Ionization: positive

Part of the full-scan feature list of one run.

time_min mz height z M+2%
3.46 244.289 5.8e3 - -
3.46 361.525 5.4e3 3 -
3.47 648.341 8.2e3 1 -
3.47 236.999 6.2e3 - -
3.47 761.160 5.0e3 - -
3.47 648.540 1.5e4 - -
3.47 648.748 1.4e4 - -
3.47 573.280 1.1e4 2 -
3.47 760.406 8.2e3 2 -
3.47 648.939 7.9e3 - -
3.47 810.425 7.5e3 2 -
3.47 600.306 7.5e3 - -
3.47 395.171 7.5e3 - -
3.47 592.252 7.4e3 2 -
3.47 810.673 6.4e3 - -
3.47 600.106 5.3e3 - -
3.47 750.386 5.2e3 - -
3.47 584.268 5.0e3 2 -
3.48 775.424 1.1e4 - -
3.48 834.924 9.4e3 - -
3.48 753.736 8.5e3 - -
3.48 646.061 7.8e3 - -
3.48 724.003 6.7e3 - -
3.48 563.115 5.5e3 - -
3.48 775.432 1.1e4 - -
3.48 646.206 1.1e4 - -
3.48 775.575 9.2e3 - -
3.48 304.247 8.6e3 - -
3.48 723.803 7.8e3 - -
3.48 835.157 7.3e3 - -
3.48 646.490 6.8e3 - -
3.48 753.570 6.5e3 3 -
3.48 904.258 6.0e3 - -
3.48 754.069 5.3e3 - -
3.48 600.512 5.3e3 - -
3.49 359.107 9.4e3 - -
3.49 835.078 8.6e3 - -
3.49 262.073 7.1e3 - -
3.49 284.057 5.7e3 - -
3.50 255.945 1.3e4 - -
3.50 331.208 8.2e3 - -
3.50 678.522 5.5e3 - -
3.52 241.977 3.1e4 - -
3.52 316.052 2.0e4 - -
3.52 188.917 1.3e4 - -
3.52 318.875 1.3e4 - -
3.52 273.954 9.9e3 - -
3.52 98.984 2.2e4 - -
3.52 177.954 1.3e4 - -
3.52 770.919 1.2e4 2 -
3.52 645.848 7.7e3 - -
3.52 308.093 6.8e3 - -
3.52 861.120 5.2e3 3 -
3.53 781.083 5.9e3 3 -
3.53 622.925 2.3e4 - -
3.53 623.130 2.2e4 - -
3.53 622.721 1.5e4 1 -
3.53 623.322 1.4e4 - -
3.53 778.400 1.2e4 2 -
3.53 697.370 6.1e3 3 -
3.53 763.432 5.9e3 2 -
3.54 623.523 8.6e3 - -
3.54 778.151 7.6e3 2 -
3.54 697.541 6.8e3 - -
3.54 882.894 8.0e3 2 -
3.54 193.130 7.9e3 - -
3.54 620.256 6.5e3 - -
3.54 601.581 5.5e3 3 -
3.55 788.410 7.0e3 - -
3.55 551.789 6.4e3 2 -
3.55 543.774 6.3e3 2 -
3.55 725.031 6.3e3 - -
3.55 719.377 6.0e3 3 -
3.55 544.028 5.7e3 2 -
3.55 686.563 1.4e4 - -
3.55 857.697 1.3e4 - -
3.55 857.448 1.2e4 - -
3.55 710.984 1.1e4 - -
3.55 685.962 1.1e4 - -
3.55 788.608 9.4e3 - -
3.55 888.474 8.1e3 - -
3.55 711.386 7.4e3 - -
3.55 686.764 7.2e3 - -
3.55 657.343 6.9e3 - -
3.55 857.189 6.8e3 1 -
3.55 657.176 6.5e3 3 -
3.55 888.219 6.2e3 2 -
3.55 788.807 6.1e3 - -
3.55 710.791 5.6e3 1 -
3.55 683.171 5.5e3 - -
3.55 683.364 5.5e3 - -
3.56 678.371 3.8e4 1 -
3.56 847.711 3.3e4 2 -
3.56 679.176 2.3e4 - -
3.56 848.721 2.2e4 - -
3.56 686.165 2.1e4 - -
3.56 686.362 1.8e4 - -
3.56 689.881 1.1e4 2 -
3.56 711.186 1.0e4 - -
3.56 690.131 9.1e3 - -
